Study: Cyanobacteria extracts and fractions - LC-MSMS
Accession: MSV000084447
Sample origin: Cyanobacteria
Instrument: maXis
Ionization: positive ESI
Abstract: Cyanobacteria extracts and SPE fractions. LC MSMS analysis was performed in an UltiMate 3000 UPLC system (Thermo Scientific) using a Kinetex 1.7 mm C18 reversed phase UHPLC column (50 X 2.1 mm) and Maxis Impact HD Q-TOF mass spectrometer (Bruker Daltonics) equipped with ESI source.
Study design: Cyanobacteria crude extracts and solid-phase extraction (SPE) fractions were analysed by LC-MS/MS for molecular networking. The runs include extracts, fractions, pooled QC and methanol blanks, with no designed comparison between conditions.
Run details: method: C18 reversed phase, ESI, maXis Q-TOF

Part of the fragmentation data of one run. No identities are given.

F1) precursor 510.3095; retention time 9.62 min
strong (>30%): 510.309 248.148 132.053
medium (5-30%): 136.013 249.153 398.176
weak (<5%): 133.059 137.015 90.942 117.027 283.252 399.185 158.937 508.543

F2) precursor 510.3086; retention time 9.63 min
strong (>30%): 510.308 248.148 132.054 136.012
medium (5-30%): 249.154
weak (<5%): 137.015 398.180 283.251 399.182 133.056 117.030 282.262 216.907 90.943

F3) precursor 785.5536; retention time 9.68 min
strong (>30%): 785.549
medium (5-30%): 194.981 783.189 782.190 216.906 142.913 218.908
weak (<5%): 173.130 783.586 601.038 226.934 591.533 532.265 561.964

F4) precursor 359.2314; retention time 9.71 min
strong (>30%): 359.232
medium (5-30%): 160.999 184.868 177.062 175.011

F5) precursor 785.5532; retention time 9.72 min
strong (>30%): 785.552
medium (5-30%): 194.983 783.187 216.904 782.193 90.944
weak (<5%): 591.522 133.956 226.933 80.913 243.155 783.549 355.056 172.958

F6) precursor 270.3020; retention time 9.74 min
strong (>30%): 270.302 186.200
medium (5-30%): 226.234 227.240 184.874 172.065 102.098

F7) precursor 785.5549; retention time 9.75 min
strong (>30%): 785.554
medium (5-30%): 226.931 194.985 216.906 783.188 783.590 653.352
weak (<5%): 559.475 668.954 782.530 173.133 782.189 352.795

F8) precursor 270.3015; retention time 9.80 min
strong (>30%): 270.301
medium (5-30%): 186.200 226.234 187.204 83.050 102.099
weak (<5%): 100.080

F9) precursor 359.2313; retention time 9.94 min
strong (>30%): 359.231
medium (5-30%): 90.942 313.185
weak (<5%): 158.939 132.957 357.245 152.930

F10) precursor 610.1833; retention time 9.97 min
strong (>30%): 355.060 284.996 299.048
medium (5-30%): 239.078 356.060 221.066 357.059 167.034 281.037 266.987 149.020 418.989 282.041 300.051

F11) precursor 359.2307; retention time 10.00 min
strong (>30%): 359.229
medium (5-30%): 90.944 357.194 158.943 357.239
weak (<5%): 226.861

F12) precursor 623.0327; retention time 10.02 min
strong (>30%): 623.030 540.003 621.395
medium (5-30%): 477.988 393.965 558.014 475.988 142.912 455.982 541.010 415.963 331.950 351.952 216.902

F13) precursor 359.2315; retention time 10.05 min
strong (>30%): 359.230
medium (5-30%): 90.944
weak (<5%): 357.197

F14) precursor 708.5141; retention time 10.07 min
strong (>30%): 551.326 607.391 663.455 495.262 608.394 664.459 552.331
medium (5-30%): 496.266 439.198 609.397 665.463 553.331
weak (<5%): 497.265 440.201

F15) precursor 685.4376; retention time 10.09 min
strong (>30%): 685.437

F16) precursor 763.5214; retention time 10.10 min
strong (>30%): 101.040
medium (5-30%): 102.097 685.441 102.043 686.443 226.933
weak (<5%): 625.385 216.903 626.387 664.320

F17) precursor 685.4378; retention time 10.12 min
strong (>30%): 685.438

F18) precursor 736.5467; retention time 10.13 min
strong (>30%): 551.327 495.263 74.060 607.390 663.455
medium (5-30%): 439.202 701.322 552.331 608.392 667.356 226.932 496.280 669.365
weak (<5%): 142.912

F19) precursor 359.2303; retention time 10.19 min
strong (>30%): 359.231
medium (5-30%): 90.942 158.941 222.954 357.171 226.931

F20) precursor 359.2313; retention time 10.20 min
strong (>30%): 359.231
medium (5-30%): 90.944 184.872 357.252

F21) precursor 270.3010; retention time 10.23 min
strong (>30%): 270.301
medium (5-30%): 186.201 226.236 184.183
weak (<5%): 102.098 187.204

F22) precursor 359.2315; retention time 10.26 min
strong (>30%): 359.231
medium (5-30%): 90.942 158.938

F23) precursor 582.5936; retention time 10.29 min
strong (>30%): 282.267 299.292
medium (5-30%): 281.280 537.534 283.269 300.296 538.542 107.937
weak (<5%): 243.009 123.090 254.230

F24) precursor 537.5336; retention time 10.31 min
strong (>30%): 282.266
medium (5-30%): 283.269 299.291 281.282
weak (<5%): 300.299 537.538

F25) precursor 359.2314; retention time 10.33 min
strong (>30%): 359.230
medium (5-30%): 90.944 158.941

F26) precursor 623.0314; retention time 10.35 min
strong (>30%): 621.390 623.034 540.004
medium (5-30%): 142.913 477.982 226.935 541.004 393.959 216.904
weak (<5%): 558.012 353.946 455.992 373.952 289.994

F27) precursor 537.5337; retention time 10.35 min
strong (>30%): 282.266
medium (5-30%): 283.267 299.293 281.286 535.268 200.936
weak (<5%): 90.947

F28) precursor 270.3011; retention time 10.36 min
strong (>30%): 270.301 186.199
medium (5-30%): 226.232
weak (<5%): 97.070 187.202 102.097 184.186

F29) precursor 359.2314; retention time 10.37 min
strong (>30%): 359.229
medium (5-30%): 90.943 158.942

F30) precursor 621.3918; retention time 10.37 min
strong (>30%): 621.396 540.002 142.912
medium (5-30%): 558.014 393.965 477.988 413.974 415.963 475.997 619.446 455.989 331.945 476.996
weak (<5%): 540.995

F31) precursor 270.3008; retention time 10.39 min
strong (>30%): 270.302
medium (5-30%): 186.200 187.204 102.095 226.238
weak (<5%): 132.958 111.084 69.033

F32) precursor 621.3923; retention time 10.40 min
strong (>30%): 621.392 540.006 142.913
medium (5-30%): 558.015 477.986 413.971 475.990 455.982 393.960 619.436 415.972 541.012 226.935
weak (<5%): 292.939

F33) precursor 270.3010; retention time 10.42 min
strong (>30%): 270.300
medium (5-30%): 186.199
weak (<5%): 226.235 102.095 184.181 187.208 268.044

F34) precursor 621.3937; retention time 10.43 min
strong (>30%): 621.393 540.005 142.912
medium (5-30%): 558.013 477.980 393.959 455.986 216.904 413.967 331.946 226.935 541.001 475.988 619.401

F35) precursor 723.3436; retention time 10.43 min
strong (>30%): 655.357 657.358 656.358
medium (5-30%): 685.436 658.358 125.908 686.444 659.363
weak (<5%): 653.412 653.339 158.943 687.309 126.915 607.388

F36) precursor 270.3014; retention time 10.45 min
strong (>30%): 270.300
medium (5-30%): 186.200 226.237 268.250 102.096
weak (<5%): 184.181 187.201 142.133 203.047

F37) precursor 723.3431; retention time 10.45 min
strong (>30%): 655.355 657.360 656.357
medium (5-30%): 658.361 685.438 686.449
weak (<5%): 125.907 659.372 689.314 226.932 126.913 142.912 80.912 653.447

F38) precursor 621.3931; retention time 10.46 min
strong (>30%): 621.394 540.005 142.912
medium (5-30%): 477.985 558.017 393.965 455.983 475.989 619.424 415.965 457.976 541.006 289.932 391.964

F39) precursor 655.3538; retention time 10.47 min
strong (>30%): 655.354
medium (5-30%): 125.908 80.914 126.916 621.382 142.913 653.422
weak (<5%): 619.371 519.247 622.406 620.376 160.923 143.920 506.354

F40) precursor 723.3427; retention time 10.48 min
strong (>30%): 655.354 657.354 656.356
medium (5-30%): 685.441 658.357 686.437 659.368
weak (<5%): 80.914 226.937 82.910 142.909 125.909 619.380 621.398

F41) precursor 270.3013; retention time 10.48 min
strong (>30%): 270.301 186.201
medium (5-30%): 226.231
weak (<5%): 170.167 187.208 227.239 184.184 268.245

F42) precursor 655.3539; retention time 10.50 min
strong (>30%): 655.351
medium (5-30%): 125.908 142.914 621.398 619.379 620.386 653.423 126.917 158.940
weak (<5%): 80.911 216.906 315.181 159.943 148.994

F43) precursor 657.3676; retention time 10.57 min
strong (>30%): 657.367 142.913 655.354 621.387
medium (5-30%): 125.908 619.374 654.432 622.394 158.942 623.384 80.912 226.936 655.246

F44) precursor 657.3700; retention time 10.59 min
strong (>30%): 657.370 655.351
medium (5-30%): 142.912 621.399 125.906 654.430 623.399 619.392 158.939 622.389 80.916 226.932 519.177 587.565

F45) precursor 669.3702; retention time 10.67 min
strong (>30%): 669.367
medium (5-30%): 226.931 142.913 125.908 635.406 90.943 158.942

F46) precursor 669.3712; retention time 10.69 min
strong (>30%): 669.370
medium (5-30%): 125.907 226.934 158.938 142.911 635.408 90.944 126.913
weak (<5%): 633.397 667.393

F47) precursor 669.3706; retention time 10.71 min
strong (>30%): 669.372
medium (5-30%): 226.932 125.908 158.940 126.913 636.409 80.914
weak (<5%): 635.413 90.942 142.912 359.017 437.191

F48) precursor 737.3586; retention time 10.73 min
strong (>30%): 669.371 670.370 671.370
medium (5-30%): 226.935 672.374 142.913 735.483 158.941 126.916 80.913
weak (<5%): 125.910 148.967 362.917 673.364

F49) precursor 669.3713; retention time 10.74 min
strong (>30%): 669.370
medium (5-30%): 226.934 125.907 80.913 142.914 633.393 635.413 158.941 82.910 90.943
weak (<5%): 359.020 531.189 126.913 637.415

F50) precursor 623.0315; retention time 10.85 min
strong (>30%): 623.032 540.004
medium (5-30%): 558.008 477.982 621.416 455.985 415.963 475.995 393.960 541.007 413.967 559.020 267.928 206.950

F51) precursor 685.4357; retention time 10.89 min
strong (>30%): 685.438
medium (5-30%): 627.409 226.933 142.913 413.182 429.083 197.061

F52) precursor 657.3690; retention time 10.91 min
strong (>30%): 657.369
medium (5-30%): 142.915 125.908 655.434 654.425 226.934 591.497 655.361 619.374
weak (<5%): 620.395 90.941 621.376 519.257 655.244

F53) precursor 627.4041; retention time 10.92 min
strong (>30%): 627.402
medium (5-30%): 355.059 356.064 285.001 624.029 90.943 624.408 216.905 547.445 559.526 560.138

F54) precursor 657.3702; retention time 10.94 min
strong (>30%): 657.370
medium (5-30%): 125.906 142.912 126.915 654.424 655.416
weak (<5%): 602.338 143.923 80.914 655.369 226.936

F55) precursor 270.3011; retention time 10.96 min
strong (>30%): 270.300
medium (5-30%): 186.202 226.236 227.239 102.096 184.187
weak (<5%): 268.245 187.208 187.076 134.975

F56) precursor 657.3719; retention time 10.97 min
strong (>30%): 657.370
medium (5-30%): 125.907 142.914 80.913 654.430 655.420
weak (<5%): 519.262 126.914 624.412 621.381 579.420 158.939

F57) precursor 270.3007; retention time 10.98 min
strong (>30%): 270.302 186.201
medium (5-30%): 226.235 184.184 83.050
weak (<5%): 268.246 254.236 134.977 102.099

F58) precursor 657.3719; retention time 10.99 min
strong (>30%): 657.369
medium (5-30%): 125.909 142.913 80.913 126.915 654.424
weak (<5%): 90.943 226.932 621.404 158.937 519.270

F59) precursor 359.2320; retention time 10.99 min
strong (>30%): 359.233
medium (5-30%): 158.940 90.942
weak (<5%): 156.977

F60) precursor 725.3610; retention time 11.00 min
strong (>30%): 657.370 658.375 659.367 685.440
medium (5-30%): 660.378 686.454 587.549 90.945 142.916 226.939 126.917 56.957 687.464 657.318
